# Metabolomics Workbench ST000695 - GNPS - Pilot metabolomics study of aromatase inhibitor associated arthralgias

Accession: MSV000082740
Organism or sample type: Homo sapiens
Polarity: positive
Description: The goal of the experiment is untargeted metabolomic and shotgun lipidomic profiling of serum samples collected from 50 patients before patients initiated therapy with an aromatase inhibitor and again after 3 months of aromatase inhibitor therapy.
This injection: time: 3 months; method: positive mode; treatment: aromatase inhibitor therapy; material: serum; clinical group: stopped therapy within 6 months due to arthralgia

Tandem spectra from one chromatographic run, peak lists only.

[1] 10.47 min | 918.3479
	611.8986: 3
	612.8848: 22
	613.8890: 100
	614.8975: 22
	615.8954: 1
	915.4038: 2
	918.3476: 72

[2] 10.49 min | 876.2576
	239.2361: 1
	263.2368: 3
	264.2404: 1
	265.2522: 2
	313.2732: 1
	339.2882: 1
	552.5053: 1
	573.4866: 1
	574.4877: 2
	575.5013: 48
	576.5046: 94
	577.5162: 45
	578.5192: 81
	579.5233: 3
	601.5167: 45
	602.5198: 100
	603.5290: 7
	604.5344: 9
	840.7483: 2
	858.7604: 14
	872.9712: 2

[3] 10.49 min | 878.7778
	340.2877: 3
	575.4977: 10
	576.5023: 34
	577.5083: 63
	578.5136: 100
	579.5191: 97
	580.5273: 60
	581.5310: 40
	601.5100: 9
	602.5192: 29
	603.5237: 56
	604.5273: 89
	605.5289: 58
	606.5444: 8
	607.5433: 5
	843.7626: 3
	861.7700: 20

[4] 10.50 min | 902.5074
	263.2380: 2
	264.2406: 1
	265.2511: 2
	266.2558: 1
	339.2888: 2
	340.2930: 2
	575.5007: 2
	576.5032: 3
	577.5128: 6
	578.5190: 9
	579.5243: 5
	599.5009: 4
	600.5048: 12
	601.5160: 43
	602.5212: 100
	603.5272: 83
	604.5365: 64
	605.5399: 40
	606.5538: 2
	607.5541: 1
	627.5287: 4
	628.5353: 12
	629.5399: 9
	866.7662: 1
	867.7720: 3
	884.7729: 9
	885.7779: 24

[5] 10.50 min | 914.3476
	264.2675: 2
	602.5233: 2
	603.5253: 1
	608.8557: 8
	609.8647: 86
	610.8704: 100
	611.8771: 73
	612.8818: 43
	613.8886: 17
	614.8922: 2
	615.6269: 2
	895.8621: 11

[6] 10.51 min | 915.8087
	59.0635: 15
	609.8712: 1
	610.8712: 11
	611.8772: 17
	612.8832: 11
	613.8907: 4
	897.8810: 2
	912.8661: 1
	915.8083: 100

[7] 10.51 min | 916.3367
	59.0629: 1
	610.8701: 6
	611.8778: 62
	612.8847: 55
	613.8904: 21
	614.8911: 2
	916.3360: 100

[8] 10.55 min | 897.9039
	247.2446: 4
	265.2538: 5
	265.2746: 3
	267.2176: 3
	313.2709: 8
	573.5068: 3
	575.4757: 3
	575.4949: 16
	575.5193: 10
	576.4998: 8
	577.5029: 3
	577.5280: 4
	587.5152: 8
	589.5181: 100
	591.5302: 80
	597.4706: 3
	598.4741: 11
	598.6005: 13
	599.5242: 6
	600.4800: 3
	600.5760: 4
	600.6086: 26
	601.5151: 82
	602.5151: 7
	603.5251: 46
	606.6177: 4
	613.6099: 3
	615.5314: 17
	615.5543: 3
	624.5068: 12
	871.7791: 9
	880.7302: 6
	880.7591: 5
	880.8572: 6
	888.7721: 4
	894.8390: 12

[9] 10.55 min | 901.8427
	263.2368: 3
	264.2405: 1
	265.2521: 2
	266.2570: 1
	289.2531: 2
	290.2573: 1
	313.2756: 1
	339.2893: 4
	340.2932: 2
	551.5016: 2
	552.5046: 3
	575.5001: 3
	576.5046: 6
	577.5184: 13
	578.5211: 23
	599.5017: 12
	600.5057: 25
	601.5167: 70
	602.5196: 100
	603.5327: 48
	604.5349: 78
	605.5479: 4
	606.5509: 9
	627.5327: 13
	628.5364: 31
	630.5487: 2
	866.7643: 8
	883.8607: 2
	884.7744: 50
	898.8912: 5

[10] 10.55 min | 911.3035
	599.5138: 2
	606.8464: 14
	607.8518: 23
	608.8574: 20
	609.8614: 13
	610.8717: 11
	611.8389: 3
	611.8652: 2
	611.8842: 4
	612.8769: 5
	613.8927: 2
	623.4958: 1
	829.7256: 2
	905.7265: 4
	905.7609: 13
	911.2991: 100

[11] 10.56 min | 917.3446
	611.8752: 6
	612.8835: 70
	613.8899: 41
	614.8918: 3
	914.4059: 1
	917.3425: 100

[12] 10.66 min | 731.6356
	59.0627: 68
	87.0514: 11
	184.0743: 80
	184.0951: 16
	369.3512: 17
	457.3530: 19
	672.5584: 15
	731.6413: 100

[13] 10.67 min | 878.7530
	265.2536: 2
	266.2575: 2
	575.5042: 3
	576.5067: 12
	577.5180: 48
	578.5226: 100
	579.5255: 98
	580.5367: 10
	581.5419: 10
	603.5359: 21
	604.5386: 72
	605.5423: 81
	606.5530: 2
	607.5561: 3
	861.7792: 8
	875.9878: 3

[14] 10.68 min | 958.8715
	100.1136: 9
	239.2395: 1
	247.2410: 1
	263.2355: 1
	265.2523: 2
	339.2920: 2
	341.3138: 1
	575.4953: 6
	577.5076: 6
	577.5374: 3
	599.5801: 1
	601.5161: 26
	603.5290: 37
	605.5461: 29
	629.5534: 15
	885.7577: 2
	885.7855: 3
	902.8108: 1
	940.8817: 2
	958.8738: 100

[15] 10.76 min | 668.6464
	135.1169: 1
	147.1165: 2
	148.1196: 1
	149.1311: 1
	161.1323: 2
	162.1355: 2
	175.1474: 1
	176.1505: 1
	234.2290: 1
	243.2107: 1
	244.2131: 2
	259.2397: 1
	260.2448: 1
	288.2752: 1
	369.3512: 39
	370.3549: 100
	371.3586: 69

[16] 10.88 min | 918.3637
	265.2553: 2
	339.2923: 1
	575.5068: 3
	577.5180: 7
	579.5348: 2
	603.4933: 1
	603.5320: 18
	604.5402: 1
	605.5482: 19
	607.5641: 7
	612.8782: 5
	612.9064: 2
	613.8899: 100
	614.8954: 7
	617.5554: 2
	618.5510: 2
	619.5563: 2
	619.5780: 1
	631.5667: 9
	633.6455: 2
	899.9012: 2

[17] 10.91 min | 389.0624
	116.9686: 24
	134.9788: 4
	152.9888: 2
	195.0368: 100
	329.0080: 2
	371.0558: 20
	389.0667: 7

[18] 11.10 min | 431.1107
	116.9680: 15
	134.9778: 3
	152.9886: 1
	195.0356: 63
	237.0829: 100
	431.1111: 9

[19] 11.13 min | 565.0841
	116.9694: 2
	195.0357: 23
	268.9495: 3
	310.9988: 6
	329.0083: 13
	353.0436: 3
	371.0540: 100
	565.0807: 9

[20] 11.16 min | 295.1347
	59.0629: 2
	114.9529: 1
	116.9679: 48
	134.9788: 5
	152.9902: 2
	177.0293: 1
	195.0360: 98
	196.0420: 3
	237.0845: 100

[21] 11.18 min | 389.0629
	116.9684: 25
	134.9783: 3
	152.9888: 2
	195.0365: 100
	329.0085: 2
	371.0542: 22
	389.0648: 7

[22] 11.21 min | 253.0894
	59.0632: 41
	88.9370: 3
	114.9530: 2
	116.9679: 68
	134.9779: 5
	152.9895: 2
	195.0366: 100
	253.0910: 12

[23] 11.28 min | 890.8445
	59.0639: 1
	369.3521: 1
	547.4780: 1
	549.4882: 3
	561.5198: 1
	563.5205: 1
	563.5565: 1
	575.5001: 7
	577.5184: 3
	589.5542: 9
	591.5154: 2
	591.5729: 57
	593.5884: 35
	593.6194: 1
	603.5330: 11
	605.5356: 2
	605.5563: 1
	617.5875: 49
	619.5938: 12
	619.6461: 1
	631.5507: 1
	645.5962: 1
	645.6188: 5
	647.6219: 3
	673.6611: 3
	808.5757: 1
	808.6118: 3
	873.7686: 1
	873.8268: 11
	873.8648: 1
	890.8475: 100

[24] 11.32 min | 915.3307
	609.8572: 1
	609.8781: 1
	610.8724: 28
	611.8765: 27
	612.8775: 21
	613.9000: 6
	614.9178: 1
	915.3257: 100

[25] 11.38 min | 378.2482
	76.0418: 5
	77.0413: 4
	81.0690: 4
	95.0830: 11
	129.0208: 5
	171.1019: 9
	171.1074: 10
	184.1434: 8
	185.1162: 4
	195.0352: 14
	196.0324: 6
	240.1518: 9
	249.1770: 11
	256.9641: 9
	257.9604: 9
	267.1960: 15
	274.9684: 7
	278.1997: 7
	279.0854: 25
	279.0991: 10
	296.2312: 10
	297.0224: 7
	306.2012: 7
	317.9838: 8
	324.2209: 60
	325.2153: 20
	342.2350: 20
	343.1698: 17
	343.2287: 39
	343.2744: 8
	360.2541: 11
	361.2145: 11
	361.2869: 11
	361.3084: 11
	361.3191: 13
	378.2455: 100

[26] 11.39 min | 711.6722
	59.0635: 40
	195.0358: 8
	237.0964: 3
	676.4503: 25
	711.6705: 100

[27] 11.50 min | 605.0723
	195.0345: 1
	217.0183: 98
	217.1026: 1
	393.0353: 2
	411.0464: 100
	411.1437: 1
	605.0714: 11

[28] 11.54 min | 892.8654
	59.0630: 5
	85.1011: 1
	323.0997: 3
	369.3388: 3
	551.4940: 15
	563.5410: 2
	565.5455: 3
	577.5230: 19
	591.5325: 13
	591.5727: 15
	593.3957: 5
	593.5253: 6
	593.5844: 66
	605.5350: 6
	607.5627: 3
	617.6297: 3
	618.2577: 3
	619.6027: 100
	621.5961: 2
	621.6248: 24
	635.6275: 2
	647.6239: 8
	647.6428: 9
	807.5707: 3
	810.5823: 11
	827.6501: 10
	834.6011: 11
	845.6600: 8
	845.6907: 5
	857.7035: 16
	875.7170: 3
	875.7483: 9
	875.8134: 2
	875.8340: 12
	875.8616: 16
	892.8617: 67

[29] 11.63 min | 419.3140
	57.0714: 3
	59.0633: 2
	71.0869: 12
	85.1032: 9
	116.9678: 3
	127.1470: 12
	149.0237: 64
	167.0341: 4
	183.1967: 1
	195.0359: 22
	217.0168: 4
	225.0755: 2
	237.0780: 4
	237.0875: 1
	239.0004: 2
	254.9768: 2
	275.1649: 15
	293.1757: 9
	299.0187: 3
	314.9861: 32
	333.0022: 11
	334.1557: 3
	334.1767: 1
	337.0992: 3
	358.9599: 1
	358.9712: 2
	359.0313: 3
	359.0921: 3
	383.3323: 1
	384.2364: 2
	384.2571: 1
	384.2992: 5
	384.3291: 5
	402.3265: 1
	402.3464: 6
	419.3132: 100

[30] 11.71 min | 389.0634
	116.9685: 25
	134.9787: 4
	152.9892: 2
	195.0365: 100
	329.0071: 1
	371.0548: 20
	389.0653: 7

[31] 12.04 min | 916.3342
	610.8697: 4
	611.8752: 39
	612.8818: 36
	613.8910: 12
	614.8937: 1
	916.3357: 100

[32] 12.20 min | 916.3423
	610.8767: 4
	611.8792: 43
	612.8830: 39
	613.8901: 12
	916.3362: 100

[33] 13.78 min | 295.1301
	114.9520: 1
	116.9680: 42
	134.9780: 5
	152.9890: 2
	195.0358: 78
	196.0381: 2
	237.0826: 100

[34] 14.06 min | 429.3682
	59.0634: 9
	116.9668: 7
	159.0119: 3
	163.1117: 5
	165.0906: 18
	193.0166: 7
	193.0570: 6
	195.0365: 32
	205.1164: 2
	217.0218: 2
	234.9898: 9
	235.0666: 15
	235.1005: 3
	235.1243: 2
	237.0809: 3
	268.2618: 6
	268.9557: 7
	310.9939: 1
	328.9951: 1
	329.0106: 3
	371.0552: 68
	371.1653: 10
	371.3353: 5
	383.3312: 36
	384.3326: 5
	429.3721: 100

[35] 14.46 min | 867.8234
	579.5345: 38
	580.5361: 79
	723.4950: 1
	782.5660: 7
	809.5739: 2
	867.8179: 100

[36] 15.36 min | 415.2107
	59.0631: 1
	107.9682: 2
	116.9718: 1
	119.0859: 12
	195.0352: 3
	195.0461: 1
	217.0148: 4
	221.0878: 5
	232.9849: 3
	295.1926: 3
	303.0846: 2
	312.9711: 1
	355.1203: 1
	357.1484: 4
	398.3142: 1
	415.2110: 100

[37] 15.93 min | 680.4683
	439.2037: 3
	495.2647: 21
	551.3239: 19
	607.3851: 30
	663.4501: 100
	680.4653: 14

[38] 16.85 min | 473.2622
	59.0627: 3
	116.9683: 17
	134.9792: 4
	195.0363: 89
	237.0830: 100
	279.0925: 21
	388.1994: 2
	473.2643: 41

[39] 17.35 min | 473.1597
	59.0619: 2
	59.0698: 1
	116.9677: 19
	134.9824: 1
	195.0350: 94
	237.0831: 100
	279.0934: 23
	388.1980: 3
	473.1605: 17

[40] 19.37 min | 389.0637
	116.9681: 26
	134.9772: 3
	152.9890: 2
	195.0358: 100
	329.0099: 1
	371.0537: 23
	389.0667: 9

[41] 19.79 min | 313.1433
	59.0641: 6
	91.0550: 83
	118.0851: 15
	119.0916: 18
	149.0243: 100
	196.0396: 7
	205.0876: 26
	255.1611: 2
	294.8487: 9
	295.1820: 7
	296.1212: 7
	296.1892: 7
	296.2122: 16
